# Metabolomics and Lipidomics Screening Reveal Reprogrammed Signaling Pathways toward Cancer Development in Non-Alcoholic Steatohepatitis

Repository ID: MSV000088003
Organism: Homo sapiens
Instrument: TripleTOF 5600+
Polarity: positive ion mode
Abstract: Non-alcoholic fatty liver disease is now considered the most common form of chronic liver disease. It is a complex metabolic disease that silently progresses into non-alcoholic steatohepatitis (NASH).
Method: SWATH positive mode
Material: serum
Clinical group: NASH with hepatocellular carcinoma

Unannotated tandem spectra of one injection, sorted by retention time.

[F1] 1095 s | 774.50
752.513 <100>
753.515 <51>
754.524 <12>
735.485 <12>
754.441 <9>
758.221 <8>
757.477 <7>
277.214 <7>
736.500 <6>
759.221 <5>
133.085 <5>
755.449 <5>
760.216 <5>
560.313 <5>
759.512 <5>
177.112 <4>
184.075 <4>
769.478 <3>

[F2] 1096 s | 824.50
817.474 <100>
818.472 <56>
819.479 <29>
820.502 <12>
811.522 <11>
815.429 <9>
812.531 <8>
804.518 <8>
803.551 <6>
809.417 <6>
816.592 <6>
820.574 <5>
355.069 <5>
805.439 <5>
805.573 <5>
813.482 <5>
560.309 <5>
561.322 <5>

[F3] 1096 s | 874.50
861.494 <100>
862.497 <60>
863.509 <31>
560.314 <16>
864.567 <14>
680.385 <12>
859.514 <11>
676.412 <11>
616.179 <10>
858.907 <10>
869.905 <9>
518.303 <9>
870.901 <8>
662.437 <8>
851.588 <8>
854.562 <8>
865.444 <7>
855.859 <7>

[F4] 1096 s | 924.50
905.532 <100>
906.548 <61>
907.528 <36>
922.008 <34>
906.253 <29>
678.443 <23>
694.387 <22>
824.265 <21>
560.313 <20>
915.433 <20>
692.374 <20>
868.244 <19>
768.316 <19>
908.532 <19>
628.553 <19>
910.575 <18>
918.519 <17>
766.296 <17>

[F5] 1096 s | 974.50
560.304 <100>
846.223 <43>
965.429 <40>
616.171 <39>
951.536 <35>
950.558 <35>
960.876 <33>
964.336 <33>
951.450 <33>
954.645 <31>
470.573 <31>
900.200 <30>
972.142 <29>
963.572 <28>
962.472 <28>
518.288 <28>
468.569 <28>
898.230 <28>

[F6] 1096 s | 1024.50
560.312 <100>
548.308 <91>
960.163 <62>
1019.553 <56>
1000.629 <56>
1017.402 <53>
978.123 <52>
561.315 <50>
518.290 <45>
1011.527 <42>
926.236 <41>
1006.646 <39>
942.159 <37>
742.521 <36>
1016.692 <35>
1011.978 <35>
1008.567 <35>
1008.612 <35>

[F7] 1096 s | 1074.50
1061.640 <100>
1064.591 <90>
1068.682 <83>
1066.729 <80>
1054.299 <53>
1061.474 <50>
1056.043 <50>
1056.346 <50>
940.207 <50>
560.315 <46>
1065.669 <40>
1054.611 <40>
518.320 <39>
548.305 <34>
1063.785 <33>
1058.366 <33>
1055.671 <33>
1052.484 <33>

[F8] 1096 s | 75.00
59.050 <100>
69.045 <18>
60.050 <13>
53.002 <9>
61.033 <8>
55.056 <6>
58.070 <5>
70.066 <4>
53.038 <4>
72.044 <4>
58.029 <3>
50.013 <3>
60.083 <3>
73.046 <2>
67.055 <2>
72.082 <2>
56.049 <1>
73.066 <1>

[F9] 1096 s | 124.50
118.086 <100>
58.065 <52>
65.038 <20>
59.071 <17>
59.048 <16>
121.029 <12>
122.097 <10>
72.080 <9>
119.087 <8>
77.039 <8>
73.062 <8>
91.053 <7>
109.009 <7>
55.053 <6>
81.069 <6>
93.056 <5>
79.050 <5>
92.051 <4>

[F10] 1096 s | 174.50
158.154 <100>
149.023 <60>
162.111 <31>
135.046 <28>
73.063 <26>
112.894 <21>
163.122 <18>
135.102 <18>
89.057 <18>
158.093 <17>
170.097 <15>
159.158 <14>
156.080 <13>
105.066 <12>
163.041 <12>
150.026 <11>
102.088 <11>
167.112 <11>

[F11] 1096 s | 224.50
149.022 <100>
205.157 <89>
220.180 <38>
179.107 <35>
222.111 <31>
57.068 <31>
219.171 <30>
159.065 <25>
207.170 <25>
95.084 <23>
173.084 <22>
69.068 <21>
177.054 <20>
129.069 <20>
145.099 <20>
193.121 <19>
158.025 <18>
93.069 <18>

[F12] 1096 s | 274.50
149.023 <100>
256.299 <15>
150.027 <13>
191.085 <8>
205.085 <8>
201.047 <5>
270.315 <5>
270.280 <5>
253.215 <4>
257.304 <4>
121.029 <4>
57.070 <4>
257.193 <4>
158.191 <3>
221.118 <3>
271.199 <3>
186.221 <3>
121.100 <3>

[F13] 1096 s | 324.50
304.303 <100>
147.081 <84>
309.213 <45>
163.076 <45>
212.237 <28>
112.897 <24>
305.306 <22>
221.116 <22>
313.237 <21>
277.217 <21>
303.237 <21>
301.141 <20>
300.351 <20>
295.231 <18>
317.117 <17>
151.099 <17>
91.055 <16>
289.233 <15>

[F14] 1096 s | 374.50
163.076 <100>
149.024 <68>
355.066 <53>
365.138 <36>
335.274 <35>
303.229 <27>
133.094 <27>
354.236 <20>
233.152 <20>
147.078 <20>
355.218 <19>
357.283 <19>
371.102 <19>
366.300 <19>
267.003 <18>
112.898 <18>
367.214 <15>
356.071 <15>

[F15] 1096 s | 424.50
279.230 <100>
133.084 <54>
421.236 <42>
410.293 <41>
412.309 <40>
411.309 <39>
419.264 <37>
417.253 <37>
409.289 <37>
407.342 <35>
283.175 <34>
177.111 <33>
149.023 <32>
401.341 <30>
357.276 <28>
393.291 <28>
413.274 <27>
407.275 <26>

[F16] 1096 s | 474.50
461.284 <100>
184.073 <86>
467.356 <86>
468.379 <83>
451.356 <63>
104.106 <56>
341.015 <42>
445.120 <33>
462.295 <29>
429.087 <27>
133.085 <26>
447.341 <25>
181.023 <24>
363.308 <24>
89.059 <21>
467.278 <21>
429.329 <21>
124.999 <20>

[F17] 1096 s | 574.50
572.373 <100>
560.312 <82>
512.418 <64>
561.318 <42>
489.317 <39>
562.312 <27>
495.388 <22>
513.420 <21>
501.234 <21>
556.419 <21>
563.204 <21>
227.200 <20>
184.073 <18>
539.379 <15>
490.320 <14>
554.359 <12>
563.335 <11>
555.347 <10>

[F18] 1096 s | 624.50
616.179 <100>
610.188 <80>
621.361 <66>
533.343 <65>
607.230 <58>
355.069 <55>
611.185 <55>
612.184 <47>
227.201 <41>
617.175 <39>
556.441 <38>
616.469 <32>
600.437 <24>
356.069 <22>
622.374 <20>
610.324 <18>
534.348 <18>
281.051 <16>

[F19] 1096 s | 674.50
665.389 <100>
616.176 <58>
651.255 <57>
666.392 <49>
227.199 <27>
667.387 <23>
617.177 <23>
653.259 <22>
577.368 <21>
671.463 <21>
652.262 <18>
593.229 <17>
663.437 <17>
429.081 <15>
659.338 <14>
672.458 <13>
654.127 <12>
658.400 <11>

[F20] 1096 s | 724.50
703.568 <100>
184.071 <97>
709.409 <76>
704.567 <73>
708.483 <67>
710.417 <41>
709.485 <29>
701.552 <20>
705.561 <19>
711.424 <18>
712.404 <13>
710.482 <11>
715.443 <11>
716.487 <11>
227.197 <11>
655.136 <11>
560.314 <10>
682.454 <9>

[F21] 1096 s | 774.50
752.515 <100>
753.518 <45>
754.512 <25>
735.485 <11>
736.500 <5>
753.419 <5>
758.231 <5>
277.217 <5>
133.086 <5>
755.511 <4>
758.432 <4>
759.504 <3>
757.453 <3>
759.233 <3>
769.443 <3>
765.503 <3>
177.112 <3>
737.446 <3>

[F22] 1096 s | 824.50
817.465 <100>
818.466 <48>
819.470 <30>
820.504 <14>
811.512 <12>
812.521 <8>
816.483 <7>
800.560 <6>
560.300 <5>
822.746 <5>
804.553 <5>
805.604 <5>
818.362 <4>
807.637 <4>
818.622 <4>
801.472 <4>
805.366 <4>
518.302 <4>

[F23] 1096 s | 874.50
861.491 <100>
862.506 <44>
863.508 <23>
867.542 <11>
852.527 <11>
851.443 <9>
560.322 <9>
662.428 <8>
680.408 <8>
864.547 <8>
551.493 <8>
858.067 <7>
868.543 <7>
865.369 <7>
862.725 <7>
736.382 <7>
579.534 <6>
578.531 <6>

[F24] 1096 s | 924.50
905.526 <100>
906.520 <70>
907.547 <49>
903.461 <44>
812.292 <38>
921.993 <38>
548.306 <32>
922.223 <27>
908.529 <24>
627.539 <24>
754.338 <22>
628.546 <22>
912.577 <21>
690.385 <21>
560.313 <21>
884.212 <21>
913.410 <20>
750.323 <18>

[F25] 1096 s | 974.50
956.156 <100>
965.508 <92>
616.175 <78>
560.316 <77>
958.145 <76>
898.188 <73>
954.379 <70>
951.441 <70>
970.135 <68>
964.314 <65>
912.220 <61>
468.574 <59>
968.520 <57>
955.466 <54>
904.176 <50>
972.630 <49>
953.657 <49>
950.487 <48>

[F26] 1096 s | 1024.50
560.312 <100>
1000.609 <82>
1020.500 <74>
1006.760 <73>
1022.053 <63>
561.317 <53>
1017.430 <51>
1011.969 <51>
563.216 <51>
976.048 <50>
1007.688 <46>
1017.660 <45>
1006.086 <45>
1002.718 <43>
1018.557 <40>
1001.538 <39>
964.142 <39>
544.326 <37>

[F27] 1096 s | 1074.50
996.116 <100>
1058.798 <80>
560.312 <71>
1059.699 <68>
1062.126 <66>
1066.731 <63>
1064.618 <63>
956.137 <57>
1071.685 <52>
1051.500 <51>
1069.617 <46>
1063.616 <46>
1061.536 <46>
1057.415 <46>
1054.575 <45>
1054.749 <43>
519.313 <42>
1072.703 <40>

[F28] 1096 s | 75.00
59.048 <100>
69.043 <23>
60.045 <14>
61.028 <9>
53.003 <9>
55.056 <6>
70.063 <6>
71.062 <6>
53.037 <5>
65.038 <4>
58.063 <4>
58.031 <4>
56.049 <3>
73.061 <3>
72.045 <3>
52.021 <2>
73.045 <2>
60.080 <2>

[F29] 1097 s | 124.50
118.087 <100>
58.066 <66>
73.066 <28>
59.049 <24>
119.090 <20>
122.097 <15>
65.039 <14>
59.073 <14>
91.056 <13>
121.032 <12>
72.082 <12>
115.059 <10>
108.077 <10>
114.091 <9>
89.062 <7>
103.954 <6>
100.078 <6>
77.039 <6>

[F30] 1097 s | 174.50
158.152 <100>
149.024 <48>
135.045 <37>
162.112 <20>
135.117 <20>
159.159 <18>
153.125 <18>
156.085 <17>
73.065 <16>
107.051 <16>
143.073 <16>
171.145 <16>
89.062 <15>
165.068 <15>
121.028 <15>
93.067 <14>
105.068 <14>
161.097 <14>

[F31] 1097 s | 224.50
205.157 <100>
149.023 <84>
159.065 <36>
179.108 <36>
219.177 <35>
220.180 <34>
57.070 <26>
165.054 <25>
193.125 <24>
209.163 <22>
69.069 <22>
177.055 <20>
217.108 <18>
145.101 <18>
221.184 <18>
73.064 <17>
133.099 <17>
207.165 <17>

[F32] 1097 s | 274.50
149.024 <100>
256.299 <11>
150.028 <9>
270.315 <5>
205.087 <5>
191.086 <4>
57.071 <4>
201.045 <4>
121.028 <4>
158.192 <3>
259.212 <3>
186.225 <3>
266.175 <3>
253.212 <2>
270.277 <2>
151.106 <2>
112.897 <2>
269.195 <2>

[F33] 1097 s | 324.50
304.296 <100>
147.079 <92>
291.251 <44>
163.073 <34>
112.895 <31>
305.301 <29>
295.229 <24>
307.234 <23>
300.351 <22>
314.343 <21>
317.113 <19>
312.330 <18>
221.115 <17>
309.199 <17>
91.053 <16>
212.237 <16>
303.229 <15>
240.233 <15>

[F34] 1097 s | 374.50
163.074 <100>
149.022 <59>
365.134 <39>
267.000 <29>
356.069 <27>
355.069 <27>
366.299 <27>
360.337 <21>
133.087 <21>
335.273 <20>
365.202 <20>
371.098 <19>
339.267 <18>
363.293 <18>
367.220 <18>
112.894 <15>
357.297 <15>
322.241 <15>

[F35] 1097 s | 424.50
417.262 <100>
279.228 <80>
133.085 <47>
375.288 <46>
177.110 <46>
412.334 <46>
411.311 <46>
407.263 <42>
410.297 <38>
357.273 <38>
283.177 <37>
405.288 <35>
393.298 <34>
421.231 <34>
418.263 <33>
221.149 <33>
403.239 <31>
391.276 <30>

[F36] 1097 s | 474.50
461.286 <100>
467.361 <100>
468.373 <76>
184.072 <73>
451.356 <61>
341.017 <41>
462.288 <38>
445.119 <34>
104.108 <33>
446.122 <29>
429.088 <27>
463.287 <27>
133.086 <26>
279.232 <24>
447.120 <22>
467.273 <21>
469.391 <21>
452.368 <20>

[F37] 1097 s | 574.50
560.311 <100>
572.373 <82>
512.419 <67>
561.318 <46>
489.319 <33>
513.416 <29>
556.433 <29>
495.392 <28>
562.307 <25>
227.202 <23>
501.241 <22>
184.074 <22>
563.203 <21>
557.413 <18>
555.392 <16>
539.392 <16>
563.333 <14>
554.355 <14>

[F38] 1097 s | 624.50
616.178 <100>
610.183 <77>
533.342 <69>
621.367 <65>
607.235 <53>
556.438 <46>
611.182 <44>
355.072 <42>
617.178 <39>
227.201 <34>
612.180 <32>
622.352 <26>
610.329 <26>
613.183 <22>
534.348 <22>
614.179 <19>
616.457 <19>
605.383 <19>

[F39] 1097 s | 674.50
665.386 <100>
651.256 <52>
616.172 <49>
666.392 <35>
577.373 <33>
671.457 <22>
617.180 <22>
652.262 <20>
667.383 <20>
429.089 <16>
593.232 <15>
227.197 <14>
341.018 <12>
184.073 <12>
662.422 <12>
578.368 <12>
664.457 <11>
661.495 <11>

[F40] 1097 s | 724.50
708.484 <100>
703.570 <80>
184.072 <66>
709.408 <49>
709.488 <45>
704.568 <36>
710.421 <23>
705.584 <19>
701.551 <15>
710.495 <15>
711.420 <12>
714.339 <11>
691.455 <9>
702.561 <9>
712.389 <9>
703.428 <9>
692.479 <8>
720.385 <8>

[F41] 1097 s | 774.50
752.517 <100>
753.523 <48>
754.524 <10>
735.495 <9>
753.440 <8>
736.495 <6>
754.455 <5>
758.227 <5>
755.440 <5>
177.116 <4>
133.087 <4>
277.218 <4>
759.230 <4>
765.493 <4>
760.209 <3>
755.531 <3>
616.173 <3>
737.508 <3>

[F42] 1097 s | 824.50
817.471 <100>
818.467 <52>
819.477 <25>
811.513 <23>
820.482 <14>
806.569 <9>
824.488 <8>
821.565 <7>
801.505 <6>
810.514 <6>
560.317 <5>
812.529 <5>
810.413 <5>
616.161 <5>
802.449 <4>
803.409 <4>
552.516 <4>
815.566 <4>

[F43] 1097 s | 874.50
861.492 <100>
862.501 <55>
863.486 <31>
864.480 <16>
542.531 <12>
560.315 <12>
862.275 <11>
865.552 <11>
736.350 <10>
868.565 <10>
868.169 <10>
662.434 <10>
854.480 <9>
579.539 <9>
819.379 <9>
790.318 <9>
600.476 <9>
871.447 <9>

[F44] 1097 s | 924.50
905.527 <100>
906.518 <64>
908.544 <53>
921.993 <49>
694.367 <33>
916.540 <32>
910.558 <30>
680.416 <29>
616.170 <29>
560.305 <24>
921.493 <24>
910.751 <24>
810.286 <24>
906.254 <24>
886.237 <24>
907.276 <22>
912.888 <22>
870.246 <21>

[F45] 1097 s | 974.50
960.626 <100>
956.155 <96>
924.201 <94>
965.355 <93>
954.151 <80>
560.320 <79>
894.223 <64>
776.368 <63>
968.139 <59>
678.383 <56>
560.297 <54>
972.130 <52>
962.647 <52>
964.278 <51>
957.492 <51>
680.400 <49>
616.166 <45>
957.449 <44>

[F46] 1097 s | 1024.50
958.125 <100>
1000.683 <72>
1009.948 <68>
518.303 <66>
560.317 <65>
1008.396 <60>
934.157 <58>
1011.592 <57>
956.147 <51>
980.160 <45>
1018.440 <38>
1004.874 <38>
1001.886 <38>
1002.190 <38>
938.595 <36>
1015.650 <34>
1019.485 <30>
1015.728 <30>

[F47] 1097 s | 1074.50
560.313 <100>
1071.547 <72>
1033.462 <71>
1056.345 <65>
960.154 <56>
1068.668 <52>
1068.847 <52>
1059.244 <52>
1052.668 <49>
990.134 <41>
635.302 <40>
1063.144 <39>
1066.564 <39>
930.238 <36>
1064.633 <33>
1054.226 <32>
944.159 <31>
548.315 <28>

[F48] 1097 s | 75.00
59.050 <100>
53.003 <18>
69.045 <12>
53.039 <11>
61.026 <10>
60.050 <10>
51.025 <7>
57.065 <7>
68.052 <4>
65.038 <4>
51.996 <3>
55.052 <2>

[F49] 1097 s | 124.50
118.084 <100>
58.064 <63>
59.049 <32>
73.064 <18>
72.080 <14>
65.038 <14>
59.072 <14>
77.037 <12>
119.086 <11>
121.027 <10>
122.096 <10>
93.055 <9>
107.070 <9>
81.068 <8>
79.052 <6>
121.093 <6>
109.007 <6>
120.079 <6>

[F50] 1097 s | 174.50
158.154 <100>
149.023 <41>
135.044 <37>
102.091 <23>
157.092 <22>
162.109 <21>
107.047 <18>
112.894 <16>
105.067 <16>
135.107 <15>
133.066 <15>
156.041 <14>
91.052 <13>
131.079 <13>
73.064 <13>
149.118 <13>
117.063 <13>
170.098 <12>

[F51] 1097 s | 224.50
149.024 <100>
205.159 <98>
220.183 <60>
217.104 <38>
159.070 <34>
179.110 <33>
57.070 <32>
69.071 <32>
91.055 <30>
207.166 <28>
77.040 <26>
177.053 <26>
193.123 <25>
93.071 <24>
206.162 <22>
165.060 <22>
145.102 <21>
214.091 <21>

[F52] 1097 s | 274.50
149.023 <100>
150.026 <14>
256.300 <14>
205.086 <7>
191.089 <6>
57.070 <5>
270.276 <4>
270.320 <4>
247.227 <3>
186.221 <3>
253.216 <3>
261.129 <3>
251.205 <3>
256.191 <3>
121.030 <3>
221.113 <3>
161.097 <2>
201.047 <2>

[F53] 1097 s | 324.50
304.296 <100>
147.079 <69>
163.077 <52>
291.250 <41>
112.896 <29>
279.231 <24>
305.297 <22>
151.096 <21>
317.110 <18>
91.053 <16>
277.215 <16>
317.203 <15>
303.228 <15>
321.239 <15>
315.196 <15>
311.195 <15>
114.893 <14>
133.089 <14>

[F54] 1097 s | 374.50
163.074 <100>
149.023 <61>
365.137 <42>
335.274 <37>
133.085 <30>
239.147 <28>
112.894 <23>
355.071 <23>
357.281 <22>
129.053 <20>
371.105 <19>
351.252 <17>
367.219 <16>
148.083 <16>
167.033 <15>
305.252 <15>
366.296 <15>
281.243 <15>

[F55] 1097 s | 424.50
417.260 <100>
279.231 <60>
133.088 <41>
407.289 <36>
411.312 <34>
283.180 <34>
393.304 <34>
412.328 <33>
149.023 <31>
357.280 <28>
413.274 <27>
89.060 <27>
419.257 <26>
221.146 <26>
375.291 <24>
418.268 <23>
373.277 <23>
416.248 <23>

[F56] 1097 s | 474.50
461.285 <100>
467.353 <62>
468.374 <46>
451.358 <39>
445.119 <35>
463.287 <32>
184.074 <29>
462.288 <25>
104.108 <23>
429.083 <23>
279.230 <19>
447.337 <18>
341.018 <18>
467.275 <17>
363.309 <17>
133.086 <16>
465.348 <16>
469.375 <15>

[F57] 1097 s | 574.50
572.373 <100>
560.313 <77>
512.417 <64>
561.315 <42>
489.316 <36>
556.430 <31>
513.419 <21>
495.388 <20>
227.200 <19>
563.326 <18>
184.074 <18>
539.393 <16>
501.241 <15>
562.319 <14>
563.201 <13>
550.628 <13>
557.435 <11>
551.332 <11>

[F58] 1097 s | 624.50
616.177 <100>
621.359 <82>
610.184 <74>
556.441 <66>
533.344 <60>
607.227 <53>
611.183 <52>
617.177 <47>
355.070 <45>
610.323 <36>
227.200 <36>
622.366 <30>
612.180 <28>
611.324 <23>
600.438 <23>
609.225 <20>
534.346 <20>
557.157 <19>

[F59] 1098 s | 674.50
665.383 <100>
651.259 <66>
616.170 <53>
666.392 <36>
577.374 <33>
653.260 <33>
671.455 <30>
652.263 <29>
667.396 <23>
227.202 <20>
664.459 <16>
617.180 <16>
184.073 <15>
600.471 <15>
618.179 <15>
578.385 <14>
652.420 <14>
663.330 <13>

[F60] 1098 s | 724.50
708.494 <100>
709.492 <59>
703.580 <58>
184.075 <44>
704.577 <28>
710.494 <16>
691.466 <11>
705.593 <11>
711.414 <9>
710.427 <9>
715.491 <8>
701.554 <7>
692.474 <6>
713.451 <6>
133.086 <5>
712.436 <5>
711.480 <5>
707.463 <5>

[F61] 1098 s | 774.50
752.517 <100>
753.521 <45>
754.515 <19>
735.487 <10>
736.483 <5>
277.216 <5>
757.466 <5>
753.433 <5>
767.533 <4>
758.241 <4>
759.227 <4>
755.521 <4>
133.087 <4>
768.511 <3>
762.204 <3>
737.485 <3>
755.445 <3>
177.113 <3>

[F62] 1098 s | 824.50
817.471 <100>
818.479 <46>
811.525 <22>
819.474 <17>
812.542 <13>
821.505 <10>
803.497 <9>
809.387 <8>
820.474 <7>
820.622 <7>
560.311 <6>
813.571 <6>
818.643 <5>
821.408 <5>
616.193 <5>
184.074 <5>
802.407 <4>
815.361 <4>

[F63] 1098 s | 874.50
861.485 <100>
862.486 <56>
863.496 <30>
616.169 <16>
579.530 <14>
577.517 <13>
851.489 <13>
560.317 <12>
864.490 <12>
865.496 <11>
851.808 <11>
603.539 <11>
859.017 <10>
852.489 <10>
678.410 <10>
868.495 <9>
859.494 <9>
734.352 <9>

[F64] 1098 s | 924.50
905.524 <100>
906.550 <39>
922.020 <34>
907.558 <23>
908.295 <22>
908.520 <21>
906.251 <21>
901.452 <21>
560.319 <21>
920.260 <21>
915.460 <21>
628.550 <20>
866.267 <19>
909.020 <18>
518.311 <17>
908.619 <17>
810.298 <17>
807.376 <17>

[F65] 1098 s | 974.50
560.308 <100>
616.178 <86>
958.181 <78>
965.290 <73>
972.651 <71>
956.170 <68>
972.122 <63>
694.376 <62>
902.199 <55>
959.510 <55>
676.407 <52>
952.505 <52>
680.393 <50>
962.128 <50>
898.198 <46>
965.557 <42>
960.215 <42>
954.517 <41>

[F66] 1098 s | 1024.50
1017.645 <100>
1016.722 <76>
1010.608 <50>
1014.017 <50>
1006.476 <50>
1020.576 <45>
1016.546 <45>
1018.722 <44>
1006.050 <44>
1015.547 <42>
1013.467 <39>
1006.593 <39>
1012.415 <34>
1009.476 <33>
1003.517 <33>
1002.648 <33>
1009.242 <33>
1001.469 <33>

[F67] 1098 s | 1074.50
1071.664 <100>
1059.591 <78>
560.307 <78>
1066.742 <64>
1067.629 <64>
1055.280 <63>
1053.576 <63>
942.175 <57>
1069.793 <57>
518.310 <52>
946.154 <50>
1056.715 <43>
1066.473 <43>
944.167 <40>
1072.590 <36>
1053.724 <35>
616.182 <33>
1065.551 <29>

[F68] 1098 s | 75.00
59.048 <100>
69.043 <32>
60.046 <25>
53.001 <19>
61.026 <14>
54.002 <9>
60.079 <7>
53.038 <6>
70.062 <6>
72.044 <5>
72.077 <3>
57.031 <3>
55.052 <3>
73.061 <2>
71.047 <2>
65.037 <2>
66.038 <2>

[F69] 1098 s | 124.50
118.084 <100>
59.048 <36>
73.064 <26>
119.087 <15>
121.030 <13>
59.071 <13>
72.079 <12>
114.088 <12>
65.038 <10>
122.095 <10>
58.064 <9>
91.053 <8>
60.045 <8>
109.080 <7>
107.074 <7>
108.078 <7>
86.061 <7>
111.040 <6>

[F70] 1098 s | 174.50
158.154 <100>
149.024 <67>
135.045 <44>
107.048 <24>
159.158 <18>
121.100 <18>
137.096 <17>
163.076 <17>
121.027 <15>
162.117 <15>
135.100 <14>
118.083 <14>
91.053 <13>
128.060 <13>
159.090 <13>
169.125 <13>
114.892 <12>
105.068 <12>

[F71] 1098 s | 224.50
149.024 <100>
205.160 <92>
159.066 <45>
220.182 <42>
217.108 <32>
177.056 <30>
222.116 <29>
193.124 <28>
204.137 <25>
165.057 <25>
179.109 <25>
77.037 <25>
206.171 <24>
173.089 <23>
158.027 <23>
91.054 <22>
207.170 <22>
219.172 <21>

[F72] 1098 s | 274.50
149.022 <100>
150.025 <12>
256.300 <8>
205.082 <6>
270.312 <5>
57.069 <4>
191.086 <4>
151.097 <4>
121.028 <3>
133.094 <3>
193.152 <3>
270.276 <3>
186.220 <3>
257.298 <3>
247.225 <3>
249.186 <3>
135.115 <2>
158.193 <2>

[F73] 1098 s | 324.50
304.298 <100>
147.079 <80>
291.248 <79>
163.073 <49>
151.094 <39>
309.211 <38>
305.303 <27>
91.052 <25>
112.895 <24>
277.217 <22>
313.233 <20>
317.115 <18>
148.083 <17>
133.088 <16>
279.229 <16>
114.891 <14>
292.252 <14>
89.058 <14>

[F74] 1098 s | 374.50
163.075 <100>
149.024 <75>
335.279 <67>
365.139 <47>
133.088 <44>
357.282 <37>
366.301 <29>
355.076 <28>
89.061 <23>
239.149 <22>
365.219 <21>
233.159 <21>
341.093 <20>
129.055 <20>
351.257 <19>
369.135 <19>
105.034 <18>
112.896 <18>
